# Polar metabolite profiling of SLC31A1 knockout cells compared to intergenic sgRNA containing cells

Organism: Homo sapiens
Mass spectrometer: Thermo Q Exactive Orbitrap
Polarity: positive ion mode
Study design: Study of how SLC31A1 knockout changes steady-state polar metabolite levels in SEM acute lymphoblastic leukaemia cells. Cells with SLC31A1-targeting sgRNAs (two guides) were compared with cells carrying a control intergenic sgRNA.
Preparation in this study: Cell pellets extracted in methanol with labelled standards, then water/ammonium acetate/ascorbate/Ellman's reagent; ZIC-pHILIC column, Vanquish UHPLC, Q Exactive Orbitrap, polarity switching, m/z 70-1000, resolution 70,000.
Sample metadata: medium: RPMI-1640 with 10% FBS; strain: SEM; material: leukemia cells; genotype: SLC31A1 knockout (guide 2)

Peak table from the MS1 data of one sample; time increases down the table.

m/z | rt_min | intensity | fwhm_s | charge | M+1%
378.879 | 18.22 | 1.5e5 | 23 | - | -
112.087 | 18.22 | 1.1e5 | 109 | - | -
128.915 | 18.24 | 8.6e5 | 9 | - | -
236.072 | 18.24 | 1.7e5 | 53 | - | -
413.265 | 18.24 | 1.3e5 | 68 | - | -
180.964 | 18.26 | 5.2e5 | 33 | - | -
312.907 | 18.26 | 1.5e5 | 8 | - | -
213.160 | 18.26 | 1.2e5 | 18 | - | -
140.972 | 18.28 | 4.3e5 | 36 | - | -
128.993 | 18.30 | 6.8e5 | 9 | - | -
84.911 | 18.30 | 1.6e5 | 17 | - | -
128.992 | 18.35 | 3.9e5 | 7 | - | -
146.980 | 18.35 | 1.4e5 | 109 | - | -
228.007 | 18.37 | 1.7e5 | 19 | - | -
268.902 | 18.37 | 1.3e5 | 13 | - | -
224.912 | 18.39 | 1.6e5 | 12 | - | -
440.838 | 18.39 | 1.2e5 | 12 | - | -
674.747 | 18.39 | 1.2e5 | 8 | - | -
184.920 | 18.41 | 8.7e5 | 14 | - | -
356.855 | 18.41 | 7.7e5 | 12 | - | -
396.848 | 18.41 | 5.6e5 | 12 | - | -
462.820 | 18.41 | 4.2e5 | 8 | - | -
502.812 | 18.41 | 2.3e5 | 9 | - | -
568.784 | 18.41 | 2.3e5 | 9 | - | -
334.874 | 18.41 | 2.1e5 | 12 | - | -
524.820 | 18.41 | 9.7e4 | 8 | - | -
418.856 | 18.43 | 1.5e5 | 12 | - | -
608.776 | 18.43 | 1.1e5 | 9 | - | -
478.794 | 18.45 | 2.2e5 | 8 | - | -
584.757 | 18.45 | 1.4e5 | 7 | - | -
518.787 | 18.45 | 1.2e5 | 10 | - | -
372.829 | 18.47 | 3.9e5 | 11 | - | -
412.822 | 18.47 | 3.0e5 | 10 | - | -
350.847 | 18.47 | 1.1e5 | 12 | - | -
306.858 | 18.49 | 7.6e5 | 11 | - | -
494.768 | 18.49 | 2.0e5 | 8 | - | -
308.856 | 18.49 | 1.2e5 | 10 | - | -
266.865 | 18.51 | 1.0e6 | 14 | 1 | 3
428.796 | 18.51 | 2.2e5 | 12 | - | -
80.954 | 18.51 | 1.6e5 | 17 | - | -
200.894 | 18.53 | 5.2e5 | 18 | - | -
388.803 | 18.53 | 2.9e5 | 33 | - | -
510.742 | 18.53 | 1.8e5 | 8 | - | -
324.830 | 18.53 | 1.2e5 | 27 | - | -
322.832 | 18.55 | 5.2e5 | 28 | - | -
284.837 | 18.55 | 1.9e5 | 25 | - | -
444.770 | 18.55 | 1.6e5 | 28 | - | -
245.979 | 18.55 | 9.9e4 | 24 | - | -
526.716 | 18.57 | 1.2e5 | 23 | - | -
282.839 | 18.59 | 8.4e5 | 25 | - | -
216.868 | 18.59 | 3.3e5 | 16 | - | -
404.777 | 18.59 | 2.4e5 | 26 | - | -
332.162 | 18.61 | 3.3e5 | 50 | 1 | 21
298.813 | 18.63 | 6.1e5 | 18 | - | -
96.928 | 18.63 | 4.5e5 | 16 | - | -
338.806 | 18.63 | 4.1e5 | 22 | - | -
277.095 | 18.63 | 2.9e5 | 30 | 1 | 13
354.780 | 18.63 | 2.1e5 | 16 | - | -
300.811 | 18.63 | 1.6e5 | 18 | - | -
460.744 | 18.63 | 1.6e5 | 21 | - | -
184.073 | 18.63 | 1.0e5 | 105 | - | -
243.981 | 18.65 | 6.9e5 | 24 | 1 | 6
210.089 | 18.65 | 2.0e5 | 30 | - | -
420.751 | 18.65 | 1.7e5 | 19 | - | -
314.787 | 18.65 | 1.4e5 | 16 | - | -
340.804 | 18.65 | 1.1e5 | 22 | - | -
542.690 | 18.65 | 1.1e5 | 18 | - | -
429.240 | 18.67 | 1.1e5 | 51 | - | -
382.795 | 18.69 | 1.1e5 | 22 | - | -
198.923 | 18.74 | 2.4e5 | 25 | - | -
421.173 | 18.74 | 1.6e5 | 57 | - | -
104.071 | 18.86 | 5.8e5 | 36 | - | -
494.768 | 18.86 | 1.1e5 | 17 | - | -
237.196 | 18.92 | 1.0e5 | 108 | - | -
412.822 | 18.94 | 1.3e5 | 21 | - | -
372.829 | 18.96 | 2.5e5 | 20 | - | -
250.891 | 18.98 | 5.2e5 | 26 | - | -
290.884 | 18.98 | 4.2e5 | 25 | - | -
478.793 | 18.98 | 1.0e5 | 17 | - | -
168.069 | 19.00 | 1.2e5 | 89 | - | -
356.855 | 19.02 | 1.8e5 | 23 | - | -
202.918 | 19.02 | 1.1e5 | 43 | - | -
396.848 | 19.04 | 1.0e5 | 22 | - | -
274.910 | 19.14 | 2.2e5 | 43 | - | -
234.918 | 19.16 | 3.3e5 | 44 | - | -
279.159 | 19.16 | 1.5e5 | 105 | - | -
228.196 | 19.21 | 2.4e5 | 105 | - | -
168.946 | 19.23 | 1.4e5 | 55 | - | -
186.944 | 19.27 | 1.6e5 | 59 | - | -
390.877 | 19.29 | 1.2e5 | 58 | - | -
109.101 | 19.31 | 1.5e5 | 99 | - | -
220.133 | 19.33 | 9.8e4 | 101 | - | -
277.180 | 19.37 | 9.8e4 | 101 | - | -
194.118 | 19.41 | 3.0e5 | 96 | 1 | 17
240.142 | 19.41 | 2.2e5 | 75 | - | -
276.195 | 19.51 | 1.2e6 | 103 | - | -
168.138 | 19.51 | 2.0e5 | 110 | 1 | 12
173.117 | 19.57 | 1.3e5 | 98 | - | -
139.050 | 19.57 | 1.1e5 | 108 | - | -
378.873 | 19.57 | 1.0e5 | 61 | - | -
